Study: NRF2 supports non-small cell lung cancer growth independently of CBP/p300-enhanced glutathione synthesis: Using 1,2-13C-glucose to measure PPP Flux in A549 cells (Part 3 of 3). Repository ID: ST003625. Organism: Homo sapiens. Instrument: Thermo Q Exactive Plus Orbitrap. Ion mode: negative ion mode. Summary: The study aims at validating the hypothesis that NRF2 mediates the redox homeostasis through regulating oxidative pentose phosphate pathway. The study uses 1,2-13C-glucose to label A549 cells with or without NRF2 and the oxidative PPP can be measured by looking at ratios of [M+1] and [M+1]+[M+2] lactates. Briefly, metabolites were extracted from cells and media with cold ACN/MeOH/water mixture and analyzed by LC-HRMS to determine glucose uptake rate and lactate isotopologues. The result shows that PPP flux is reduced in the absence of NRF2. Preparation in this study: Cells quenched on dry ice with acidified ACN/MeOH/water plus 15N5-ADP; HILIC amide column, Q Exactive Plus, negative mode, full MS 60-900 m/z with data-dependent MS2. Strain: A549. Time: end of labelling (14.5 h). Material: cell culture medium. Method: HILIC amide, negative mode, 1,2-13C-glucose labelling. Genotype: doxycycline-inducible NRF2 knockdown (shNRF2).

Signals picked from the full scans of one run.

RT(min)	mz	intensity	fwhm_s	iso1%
2.18	262.784	9.4e4	2	-
2.18	247.041	9.3e4	2	-
2.18	245.043	8.8e4	11	-
2.18	328.062	8.8e4	3	-
2.18	268.801	8.5e4	3	-
2.18	362.980	8.1e4	4	-
2.18	168.831	8.1e4	1	-
2.18	159.029	8.1e4	4	-
2.18	344.075	8.0e4	2	-
2.18	304.107	7.4e4	1	-
2.19	310.036	8.1e5	2	13
2.19	190.036	6.9e5	3	10
2.19	134.046	6.4e5	2	-
2.19	217.020	5.4e5	3	-
2.19	178.050	4.2e5	4	-
2.19	112.014	3.1e5	2	-
2.19	121.943	2.6e5	6	-
2.19	301.051	2.6e5	3	-
2.19	181.061	2.5e5	2	-
2.19	122.975	2.1e5	4	-
2.19	243.027	2.1e5	3	-
2.19	327.067	2.0e5	3	-
2.19	119.975	1.9e5	7	-
2.19	187.046	1.9e5	3	-
2.19	293.176	1.9e5	4	-
2.19	316.890	1.8e5	2	-
2.19	96.968	1.6e5	12	-
2.19	277.033	1.6e5	10	-
2.19	230.034	1.5e5	2	-
2.19	273.057	1.5e5	11	-
2.19	186.924	1.4e5	2	-
2.19	329.153	1.3e5	1	-
2.19	137.985	1.3e5	2	-
2.19	187.060	1.3e5	2	-
2.19	144.040	1.3e5	2	-
2.19	393.216	1.2e5	2	-
2.19	259.050	1.2e5	3	-
2.19	219.054	1.1e5	2	-
2.19	121.051	8.5e4	8	-
2.19	309.101	8.4e4	5	-
2.19	199.000	8.2e4	2	-
2.19	166.050	8.2e4	2	-
2.19	127.947	7.7e4	6	-
2.19	119.946	5.9e5	12	-
2.19	192.911	2.6e5	4	-
2.19	196.903	2.1e5	3	-
2.19	357.240	2.1e5	2	-
2.19	245.034	1.7e5	3	-
2.19	284.775	9.2e4	3	-
2.19	285.271	8.0e4	11	-
2.20	187.097	1.1e5	10	-
2.20	86.023	1.0e5	4	-
2.20	191.049	7.0e4	3	-
2.20	170.832	2.0e5	5	-
2.20	257.819	1.3e5	2	-
2.20	215.877	8.5e4	2	-
2.20	277.007	8.2e4	3	-
2.21	114.935	5.0e5	64	-
2.21	213.879	1.7e5	2	-
2.21	255.822	1.4e5	2	-
2.21	129.018	1.4e5	6	-
2.21	237.952	1.1e5	3	-
2.21	236.953	6.2e5	3	-
2.21	249.100	4.9e5	7	-
2.21	116.933	2.3e5	7	-
2.21	136.025	7.7e4	13	-
2.22	161.913	1.9e5	6	-
2.22	225.926	8.8e4	2	-
2.22	127.000	7.9e5	3	-
2.22	140.985	3.1e5	6	-
2.22	60.031	1.4e5	4	-
2.23	117.928	5.9e5	8	-
2.23	61.019	1.8e5	1	-
2.24	294.982	9.2e4	10	-
2.24	243.160	1.2e5	6	-
2.24	253.075	9.1e4	18	-
2.24	346.260	8.1e4	14	-
2.25	136.990	1.5e5	14	-
2.25	129.091	3.5e5	63	-
2.25	196.853	8.4e4	6	-
2.25	273.883	7.5e4	5	-
2.26	127.000	8.3e5	2	-
2.26	194.855	9.9e4	4	-
2.26	134.864	1.8e5	10	-
2.26	390.848	9.2e4	8	-
2.27	134.046	1.6e5	2	-
2.27	82.040	1.1e5	31	-
2.28	119.016	1.0e6	11	-
2.28	337.906	4.8e5	42	-
2.28	248.846	4.6e5	6	-
2.28	71.013	1.4e5	13	-
2.28	61.971	1.2e5	4	-
2.28	248.948	8.8e4	7	-
2.28	251.059	7.6e4	15	-
2.28	98.023	9.7e5	16	-
2.29	223.020	1.2e5	11	-
2.29	248.998	9.7e4	7	-
2.29	135.970	8.9e5	4	4
2.29	125.899	9.8e4	3	-
2.30	381.882	2.2e5	16	-
